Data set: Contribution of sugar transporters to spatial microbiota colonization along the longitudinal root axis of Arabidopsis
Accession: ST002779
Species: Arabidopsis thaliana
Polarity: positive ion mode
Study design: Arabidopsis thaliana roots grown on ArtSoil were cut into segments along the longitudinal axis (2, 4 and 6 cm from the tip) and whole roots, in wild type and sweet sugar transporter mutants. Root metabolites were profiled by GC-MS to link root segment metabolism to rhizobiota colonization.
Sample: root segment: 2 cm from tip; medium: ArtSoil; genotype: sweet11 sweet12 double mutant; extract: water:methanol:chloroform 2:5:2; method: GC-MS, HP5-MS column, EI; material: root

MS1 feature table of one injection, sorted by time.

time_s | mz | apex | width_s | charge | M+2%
571 | 67.0 | 7.3e3 | 2 | - | -
571 | 157.1 | 7.0e3 | 2 | 1 | 22
571 | 86.1 | 4.6e3 | 2 | - | -
571 | 153.1 | 1.9e3 | 1 | - | -
571 | 169.1 | 1.4e3 | 1 | - | -
571 | 139.1 | 1.3e3 | 1 | - | -
571 | 141.1 | 2.6e3 | 2 | - | -
571 | 173.1 | 1.1e3 | 1 | - | -
571 | 155.1 | 1.4e3 | 2 | - | -
572 | 240.0 | 1.2e3 | 1 | - | -
573 | 241.0 | 5.1e3 | 2 | 1 | -
573 | 256.0 | 1.5e3 | 2 | - | -
575 | 151.0 | 1.6e3 | 2 | - | -
576 | 119.0 | 7.4e3 | 2 | 1 | -
576 | 91.0 | 3.3e3 | 2 | - | -
576 | 144.0 | 2.5e3 | 2 | - | -
576 | 89.0 | 2.0e3 | 2 | - | -
576 | 84.0 | 1.7e3 | 4 | - | -
576 | 117.0 | 7.7e3 | 2 | - | -
576 | 115.0 | 4.5e3 | 2 | - | -
576 | 221.1 | 4.3e3 | 1 | 1 | 9
576 | 208.0 | 3.4e3 | 2 | - | -
576 | 174.0 | 3.3e3 | 2 | - | -
576 | 163.0 | 2.8e3 | 1 | - | -
576 | 102.0 | 2.3e3 | 2 | - | -
576 | 86.0 | 2.2e3 | 2 | - | -
576 | 88.0 | 1.9e3 | 2 | - | -
576 | 150.0 | 1.9e3 | 3 | - | -
576 | 98.0 | 1.2e3 | 3 | - | -
576 | 103.9 | 1.1e3 | 3 | - | -
576 | 216.1 | 9.1e3 | 1 | - | -
576 | 132.0 | 7.2e3 | 2 | - | -
576 | 103.0 | 6.2e3 | 2 | - | -
576 | 114.1 | 6.2e3 | 1 | - | -
576 | 190.1 | 5.4e3 | 1 | - | -
576 | 101.1 | 5.4e3 | 2 | - | -
576 | 217.1 | 4.1e3 | 2 | - | -
576 | 191.0 | 3.6e3 | 2 | - | -
576 | 85.0 | 3.0e3 | 3 | - | -
576 | 172.0 | 2.4e3 | 1 | - | -
576 | 99.1 | 1.9e3 | 3 | - | -
576 | 136.9 | 1.7e3 | 2 | - | -
576 | 158.0 | 1.6e3 | 1 | - | -
576 | 175.0 | 1.4e3 | 3 | - | -
576 | 207.0 | 9.2e3 | 2 | - | -
576 | 173.1 | 1.8e3 | 1 | - | -
576 | 208.9 | 1.1e3 | 3 | - | -
579 | 221.0 | 1.8e3 | 2 | - | -
579 | 281.0 | 1.2e3 | 2 | - | -
579 | 215.1 | 1.2e3 | 2 | - | -
580 | 129.0 | 2.2e3 | 2 | - | -
583 | 202.0 | 1.4e3 | 2 | - | -
583 | 243.0 | 1.2e3 | 2 | - | -
583 | 101.9 | 1.1e3 | 2 | - | -
583 | 179.0 | 1.7e3 | 1 | 1 | 25
585 | 67.0 | 1.1e3 | 2 | - | -
585 | 101.0 | 1.4e3 | 3 | - | -
586 | 247.0 | 1.5e3 | 2 | - | -
586 | 306.0 | 1.1e3 | 1 | - | -
588 | 136.0 | 2.0e3 | 2 | 1 | -
588 | 93.0 | 2.0e3 | 2 | - | -
588 | 108.0 | 1.2e3 | 2 | - | -
588 | 121.0 | 1.4e3 | 2 | - | -
588 | 95.1 | 2.2e3 | 2 | - | -
588 | 240.0 | 3.6e3 | 1 | 1 | 15
589 | 280.9 | 1.4e3 | 2 | - | -
589 | 143.0 | 6.3e3 | 2 | - | -
589 | 221.1 | 3.4e3 | 2 | 1 | 18
589 | 144.0 | 1.8e3 | 1 | - | -
589 | 234.1 | 6.6e3 | 1 | 1 | 9
589 | 233.1 | 5.8e3 | 1 | - | -
589 | 307.1 | 4.1e3 | 1 | - | -
589 | 116.0 | 3.5e3 | 2 | - | -
589 | 217.0 | 2.0e3 | 3 | - | -
589 | 245.0 | 2.0e3 | 2 | - | -
589 | 308.1 | 1.8e3 | 2 | - | -
590 | 83.0 | 1.5e3 | 2 | - | -
590 | 219.1 | 1.5e3 | 2 | - | -
590 | 275.1 | 1.2e3 | 2 | - | -
590 | 220.0 | 1.1e3 | 1 | - | -
590 | 185.0 | 1.6e3 | 2 | - | -
590 | 111.1 | 4.5e3 | 2 | - | -
590 | 303.0 | 1.8e3 | 2 | - | -
594 | 186.0 | 2.0e3 | 2 | - | -
594 | 144.0 | 1.1e3 | 2 | - | -
594 | 202.1 | 7.4e3 | 2 | - | -
594 | 133.0 | 7.4e3 | 2 | - | -
594 | 203.1 | 7.4e3 | 2 | - | -
594 | 102.1 | 3.4e3 | 2 | - | -
594 | 217.1 | 2.4e3 | 4 | - | -
594 | 115.0 | 2.4e3 | 2 | - | -
594 | 159.0 | 1.7e3 | 2 | - | -
594 | 174.0 | 1.5e3 | 2 | - | -
594 | 175.0 | 1.3e3 | 2 | - | -
594 | 293.1 | 8.7e3 | 1 | 1 | 7
594 | 320.1 | 7.4e3 | 1 | 1 | 14
594 | 132.0 | 5.0e3 | 2 | - | -
594 | 204.1 | 3.4e3 | 2 | - | -
594 | 114.0 | 3.3e3 | 2 | - | -
594 | 191.0 | 2.8e3 | 2 | 1 | -
594 | 230.1 | 2.6e3 | 2 | - | -
594 | 146.1 | 2.4e3 | 3 | - | -
594 | 172.0 | 1.9e3 | 2 | - | -
594 | 168.0 | 1.8e3 | 2 | - | -
594 | 116.0 | 1.5e3 | 2 | - | -
594 | 159.9 | 1.5e3 | 2 | - | -
594 | 231.0 | 1.4e3 | 1 | - | -
594 | 205.0 | 1.4e3 | 2 | - | -
594 | 216.0 | 1.1e3 | 2 | - | -
594 | 82.0 | 2.6e3 | 2 | - | -
594 | 67.0 | 2.3e3 | 3 | - | -
594 | 158.0 | 1.4e3 | 2 | - | -
594 | 156.1 | 1.2e3 | 2 | - | -
594 | 198.2 | 9.8e3 | 1 | - | -
594 | 113.1 | 9.4e3 | 2 | - | -
594 | 84.1 | 9.3e3 | 2 | - | -
594 | 98.1 | 9.2e3 | 2 | - | -
594 | 126.1 | 8.3e3 | 2 | - | -
594 | 83.1 | 8.1e3 | 1 | - | -
594 | 97.1 | 7.2e3 | 1 | - | -
594 | 112.1 | 7.1e3 | 2 | - | -
594 | 141.1 | 5.9e3 | 2 | - | -
594 | 155.2 | 4.7e3 | 2 | - | -
594 | 199.1 | 2.6e3 | 2 | - | -
594 | 169.1 | 2.6e3 | 2 | - | -
594 | 111.0 | 2.2e3 | 2 | - | -
595 | 228.1 | 6.6e3 | 1 | 1 | -
595 | 154.1 | 3.8e3 | 2 | - | -
595 | 96.1 | 2.1e3 | 2 | - | -
595 | 68.0 | 1.7e3 | 2 | - | -
595 | 140.1 | 4.9e3 | 2 | - | -
595 | 89.0 | 3.5e3 | 2 | - | -
595 | 157.0 | 3.2e3 | 2 | - | -
595 | 171.0 | 2.7e3 | 4 | - | -
595 | 173.0 | 1.6e3 | 2 | - | -
596 | 142.1 | 3.7e3 | 2 | - | -
596 | 268.0 | 1.7e3 | 2 | - | -
597 | 174.0 | 2.2e3 | 1 | - | -
598 | 96.0 | 1.8e3 | 2 | - | -
598 | 257.0 | 1.3e3 | 2 | - | -
598 | 228.1 | 1.6e3 | 2 | - | -
599 | 153.0 | 2.1e3 | 2 | - | -
599 | 114.0 | 1.6e3 | 2 | - | -
599 | 231.1 | 1.1e3 | 4 | - | -
599 | 283.1 | 5.7e3 | 2 | 1 | 15
599 | 337.1 | 4.2e3 | 1 | 1 | 26
599 | 181.1 | 3.1e3 | 2 | - | -
599 | 156.1 | 2.8e3 | 2 | - | -
599 | 352.1 | 1.5e3 | 2 | - | -
599 | 238.0 | 1.8e3 | 2 | - | -
599 | 157.0 | 1.6e3 | 2 | - | -
599 | 192.0 | 1.2e3 | 2 | - | -
600 | 281.0 | 9.1e3 | 2 | - | -
600 | 267.0 | 6.0e3 | 2 | 1 | 19
600 | 191.0 | 4.1e3 | 2 | - | -
600 | 261.1 | 3.6e3 | 2 | 1 | 22
600 | 443.1 | 3.3e3 | 1 | 1 | -
600 | 282.0 | 3.0e3 | 1 | - | -
600 | 158.0 | 2.7e3 | 1 | - | -
600 | 205.0 | 1.5e3 | 2 | - | -
600 | 202.9 | 1.3e3 | 2 | - | -
600 | 233.0 | 1.2e3 | 2 | - | -
600 | 224.0 | 1.2e3 | 2 | - | -
600 | 355.1 | 6.5e3 | 1 | 1 | 20
600 | 204.0 | 1.2e3 | 2 | - | -
600 | 159.0 | 1.2e3 | 2 | - | -
600 | 445.1 | 1.1e3 | 1 | 1 | -
600 | 239.0 | 4.1e3 | 2 | - | -
600 | 254.0 | 3.7e3 | 1 | - | -
600 | 240.0 | 1.2e3 | 1 | - | -
600 | 255.0 | 1.1e3 | 2 | - | -
601 | 146.1 | 4.0e3 | 3 | - | -
602 | 185.0 | 1.7e3 | 4 | - | -
602 | 72.1 | 9.7e3 | 2 | - | -
602 | 114.1 | 6.2e3 | 2 | - | -
602 | 128.1 | 4.7e3 | 2 | - | -
602 | 111.1 | 4.5e3 | 2 | - | -
602 | 169.0 | 1.3e3 | 2 | - | -
602 | 95.0 | 2.4e3 | 2 | - | -
602 | 219.1 | 2.3e3 | 1 | - | -
602 | 303.1 | 2.0e3 | 2 | 1 | -
603 | 174.1 | 1.7e3 | 2 | - | -
603 | 243.0 | 1.4e3 | 2 | - | -
603 | 213.0 | 1.3e3 | 2 | - | -
603 | 139.0 | 2.5e3 | 2 | - | -
603 | 156.0 | 1.6e3 | 2 | - | -
603 | 153.0 | 1.3e3 | 2 | - | -
604 | 181.1 | 2.3e3 | 2 | - | -
604 | 283.1 | 1.9e3 | 1 | 1 | 24
604 | 337.1 | 1.7e3 | 2 | 1 | 19
604 | 238.0 | 1.1e3 | 1 | - | -
604 | 352.1 | 1.1e3 | 1 | - | -
604 | 275.1 | 2.1e3 | 2 | - | -
604 | 224.0 | 1.7e3 | 2 | 1 | -
604 | 183.0 | 1.2e3 | 2 | - | -
604 | 221.0 | 2.8e3 | 1 | - | -
604 | 154.0 | 2.0e3 | 2 | - | -
604 | 221.9 | 1.2e3 | 2 | 1 | -
604 | 102.0 | 2.6e3 | 2 | - | -
604 | 204.0 | 1.2e3 | 2 | - | -
604 | 203.1 | 1.2e3 | 1 | - | -
604 | 83.1 | 2.2e3 | 2 | - | -
604 | 105.9 | 1.3e3 | 13 | - | -
604 | 157.0 | 1.1e3 | 2 | - | -
605 | 141.1 | 3.6e3 | 2 | - | -
605 | 97.0 | 2.7e3 | 2 | - | -
605 | 129.1 | 5.8e3 | 2 | - | -
605 | 143.1 | 5.2e3 | 2 | - | -
605 | 159.1 | 4.1e3 | 1 | - | -
605 | 104.0 | 2.0e3 | 2 | - | -
605 | 125.0 | 1.5e3 | 2 | - | -
605 | 60.9 | 1.3e3 | 3 | - | -
605 | 160.1 | 1.9e3 | 2 | - | -
606 | 140.0 | 1.4e3 | 2 | - | -
607 | 174.0 | 1.2e3 | 2 | - | -
607 | 89.0 | 1.3e3 | 2 | - | -
608 | 143.0 | 2.8e3 | 2 | - | -
608 | 141.0 | 2.2e3 | 2 | - | -
608 | 88.0 | 1.5e3 | 2 | - | -
608 | 159.0 | 1.4e3 | 2 | - | -
608 | 97.0 | 2.4e3 | 2 | - | -
608 | 129.0 | 2.4e3 | 2 | - | -
608 | 220.1 | 1.6e3 | 2 | - | -
609 | 103.0 | 6.8e3 | 2 | - | -
609 | 219.1 | 4.0e3 | 2 | - | -
609 | 221.0 | 1.1e3 | 2 | - | -
609 | 229.0 | 2.0e3 | 1 | 1 | -
609 | 99.0 | 1.6e3 | 3 | - | -
609 | 85.1 | 3.3e3 | 4 | - | -
610 | 114.1 | 4.9e3 | 2 | - | -
612 | 373.1 | 9.7e3 | 2 | 1 | 19
612 | 185.1 | 1.8e3 | 2 | - | -
612 | 299.0 | 1.3e3 | 3 | - | -
612 | 140.0 | 1.7e3 | 2 | - | -
612 | 93.0 | 1.4e3 | 4 | - | -
613 | 129.0 | 2.4e3 | 2 | - | -
613 | 245.0 | 7.5e3 | 1 | 1 | 17
613 | 100.0 | 3.4e3 | 2 | - | -
613 | 202.0 | 2.8e3 | 2 | - | -
613 | 144.0 | 2.6e3 | 2 | - | -
613 | 70.0 | 2.5e3 | 2 | - | -
613 | 220.0 | 2.3e3 | 1 | - | -
613 | 132.0 | 2.2e3 | 3 | - | -
613 | 262.0 | 2.2e3 | 2 | 1 | -
613 | 128.0 | 1.7e3 | 3 | - | -
613 | 119.0 | 1.2e3 | 3 | - | -
613 | 234.1 | 4.7e3 | 1 | 1 | 9
613 | 146.1 | 3.0e3 | 1 | - | -
613 | 118.0 | 2.9e3 | 2 | - | -
613 | 159.0 | 2.1e3 | 1 | - | -
613 | 61.0 | 1.8e3 | 2 | - | -
613 | 244.0 | 1.3e3 | 1 | - | -
614 | 125.0 | 1.7e3 | 2 | - | -
614 | 197.0 | 1.3e3 | 1 | - | -
614 | 214.1 | 1.2e3 | 2 | - | -
614 | 102.0 | 3.5e3 | 2 | - | -
615 | 218.1 | 2.1e3 | 2 | - | -
616 | 217.0 | 2.0e3 | 3 | - | -
616 | 210.9 | 1.2e3 | 2 | - | -
616 | 228.0 | 4.0e3 | 2 | 1 | 12
617 | 189.0 | 1.6e3 | 2 | - | -
617 | 174.1 | 6.1e3 | 2 | - | -
617 | 290.1 | 2.1e3 | 2 | 1 | 22
617 | 249.0 | 1.8e3 | 2 | - | -
617 | 86.0 | 1.6e3 | 2 | - | -
617 | 248.1 | 5.8e3 | 1 | - | -
617 | 175.0 | 1.8e3 | 2 | - | -
617 | 144.0 | 1.1e3 | 2 | - | -
619 | 129.1 | 2.3e3 | 2 | - | -
619 | 257.0 | 1.9e3 | 2 | - | -
620 | 111.0 | 1.4e3 | 2 | - | -
620 | 113.0 | 1.2e3 | 3 | - | -
620 | 185.0 | 1.8e3 | 2 | - | -
620 | 201.1 | 1.1e3 | 1 | - | -
622 | 182.0 | 1.1e3 | 2 | - | -
622 | 350.1 | 1.8e3 | 2 | - | -
623 | 142.0 | 1.4e3 | 2 | - | -
623 | 159.0 | 1.9e3 | 2 | - | -
623 | 129.1 | 3.1e3 | 2 | - | -
623 | 185.1 | 1.8e3 | 2 | - | -
623 | 70.0 | 3.3e3 | 2 | - | -
624 | 101.0 | 2.2e3 | 2 | - | -
624 | 86.0 | 1.6e3 | 2 | - | -
624 | 205.1 | 1.7e3 | 2 | - | -
624 | 144.0 | 1.2e3 | 2 | - | -
624 | 204.0 | 1.1e3 | 2 | - | -
624 | 201.0 | 2.4e3 | 2 | - | -
626 | 257.1 | 5.0e3 | 1 | - | -
627 | 142.0 | 3.4e3 | 2 | - | -
627 | 283.1 | 1.5e3 | 1 | 1 | -
628 | 258.0 | 2.3e3 | 2 | 1 | 17
628 | 195.0 | 1.4e3 | 1 | - | -
629 | 191.0 | 1.2e3 | 3 | - | -
630 | 156.0 | 1.4e3 | 2 | - | -
630 | 117.0 | 5.1e3 | 3 | - | -
630 | 132.0 | 2.4e3 | 3 | - | -
631 | 129.0 | 2.4e3 | 3 | - | -
631 | 146.0 | 1.8e3 | 3 | - | -
631 | 145.0 | 1.3e3 | 2 | - | -
631 | 229.1 | 6.5e3 | 2 | 1 | 13
631 | 201.1 | 1.6e3 | 1 | - | -
631 | 185.0 | 1.4e3 | 3 | - | -
631 | 155.0 | 1.1e3 | 6 | - | -
632 | 218.1 | 5.8e3 | 2 | - | -
632 | 142.0 | 3.2e3 | 2 | - | -
632 | 128.0 | 2.2e3 | 2 | - | -
632 | 219.1 | 1.6e3 | 2 | - | -
633 | 113.0 | 1.7e3 | 4 | - | -
633 | 99.0 | 2.1e3 | 3 | - | -
633 | 71.1 | 5.6e3 | 3 | - | -
633 | 85.1 | 4.1e3 | 3 | - | -
633 | 183.1 | 1.6e3 | 2 | - | -
634 | 116.0 | 1.2e3 | 3 | - | -
634 | 109.0 | 1.1e3 | 1 | - | -
634 | 70.0 | 2.5e3 | 3 | - | -
634 | 171.0 | 1.7e3 | 2 | - | -
634 | 224.1 | 9.1e3 | 2 | 1 | 6
634 | 352.1 | 2.5e3 | 1 | 1 | -
634 | 82.0 | 2.3e3 | 1 | - | -
634 | 195.0 | 1.5e3 | 1 | - | -
635 | 283.1 | 6.0e3 | 2 | 1 | 14
635 | 337.1 | 3.4e3 | 2 | 1 | 13
635 | 111.0 | 2.0e3 | 2 | - | -
635 | 282.0 | 1.4e3 | 2 | - | -
635 | 129.1 | 7.1e3 | 2 | - | -
635 | 157.0 | 5.2e3 | 2 | 1 | -
635 | 83.0 | 2.2e3 | 2 | - | -
635 | 88.0 | 1.2e3 | 3 | - | -
635 | 84.0 | 1.5e3 | 5 | - | -
636 | 98.0 | 1.6e3 | 2 | - | -
636 | 252.0 | 3.3e3 | 2 | - | -
636 | 253.0 | 1.1e3 | 5 | - | -
636 | 128.0 | 2.1e3 | 3 | - | -
636 | 211.0 | 1.1e3 | 1 | - | -
636 | 209.0 | 2.3e3 | 2 | 1 | -
636 | 243.0 | 1.7e3 | 2 | 1 | -
636 | 141.0 | 1.4e3 | 2 | - | -
636 | 140.0 | 1.1e3 | 3 | - | -
636 | 169.0 | 1.1e3 | 3 | - | -
637 | 207.0 | 3.2e3 | 3 | - | -
637 | 189.0 | 1.1e3 | 3 | - | -
637 | 146.0 | 1.9e3 | 2 | - | -
637 | 205.0 | 1.7e3 | 2 | - | -
637 | 97.0 | 1.6e3 | 2 | - | -
637 | 174.0 | 1.1e3 | 2 | - | -
638 | 187.0 | 2.0e3 | 1 | - | -
638 | 350.1 | 3.6e3 | 1 | 1 | 27
639 | 160.0 | 1.7e3 | 2 | - | -
640 | 142.0 | 2.7e3 | 2 | - | -
640 | 144.0 | 2.4e3 | 2 | - | -
641 | 281.0 | 1.3e3 | 3 | - | -
641 | 146.1 | 1.4e3 | 3 | - | -
642 | 141.0 | 1.7e3 | 2 | - | -
643 | 255.0 | 7.2e3 | 2 | 1 | 21
646 | 191.0 | 1.7e3 | 2 | - | -
646 | 103.0 | 4.2e3 | 3 | - | -
646 | 89.0 | 1.2e3 | 3 | - | -
646 | 173.1 | 2.8e3 | 2 | - | -
646 | 139.0 | 2.6e3 | 2 | - | -
646 | 229.0 | 2.0e3 | 1 | - | -
646 | 172.0 | 2.0e3 | 2 | - | -
646 | 262.0 | 1.1e3 | 2 | - | -
647 | 135.9 | 1.4e3 | 2 | - | -
647 | 211.0 | 4.6e3 | 2 | 1 | 14
647 | 179.0 | 4.2e3 | 2 | 1 | -
647 | 243.0 | 1.1e3 | 2 | - | -
648 | 253.0 | 2.0e3 | 2 | 1 | -
649 | 68.0 | 1.4e3 | 2 | - | -
649 | 142.0 | 5.1e3 | 2 | - | -
649 | 283.1 | 2.6e3 | 2 | - | -
649 | 352.1 | 2.1e3 | 1 | 1 | -
649 | 165.0 | 1.1e3 | 1 | - | -
649 | 206.1 | 4.3e3 | 1 | - | -
649 | 337.1 | 2.3e3 | 2 | 1 | 15
650 | 100.0 | 2.4e3 | 2 | - | -
650 | 243.0 | 1.2e3 | 2 | - | -
652 | 262.1 | 2.8e3 | 2 | - | -
652 | 173.0 | 2.4e3 | 2 | - | -
652 | 97.0 | 1.6e3 | 3 | - | -
653 | 341.0 | 5.9e3 | 2 | 1 | 22
653 | 328.9 | 3.0e3 | 2 | 1 | 14
653 | 324.9 | 1.6e3 | 2 | - | -
653 | 382.9 | 1.2e3 | 2 | - | -
653 | 326.9 | 9.5e3 | 2 | 1 | -
653 | 417.0 | 2.6e3 | 2 | 1 | -
654 | 415.0 | 7.7e3 | 2 | 1 | -
654 | 503.1 | 5.5e3 | 2 | - | -
654 | 504.1 | 3.0e3 | 2 | - | -
654 | 505.1 | 2.0e3 | 2 | 1 | -
654 | 399.0 | 3.6e3 | 2 | 1 | 28
654 | 200.0 | 1.5e3 | 2 | - | -
654 | 271.1 | 7.2e3 | 1 | 1 | 8
654 | 98.0 | 3.0e3 | 2 | - | -
655 | 85.1 | 7.3e3 | 3 | - | -
655 | 70.1 | 3.6e3 | 3 | - | -
655 | 169.0 | 1.2e3 | 2 | - | -
655 | 71.1 | 9.4e3 | 3 | - | -
655 | 172.0 | 3.5e3 | 2 | - | -
655 | 155.1 | 2.0e3 | 3 | - | -
655 | 83.0 | 1.8e3 | 3 | - | -
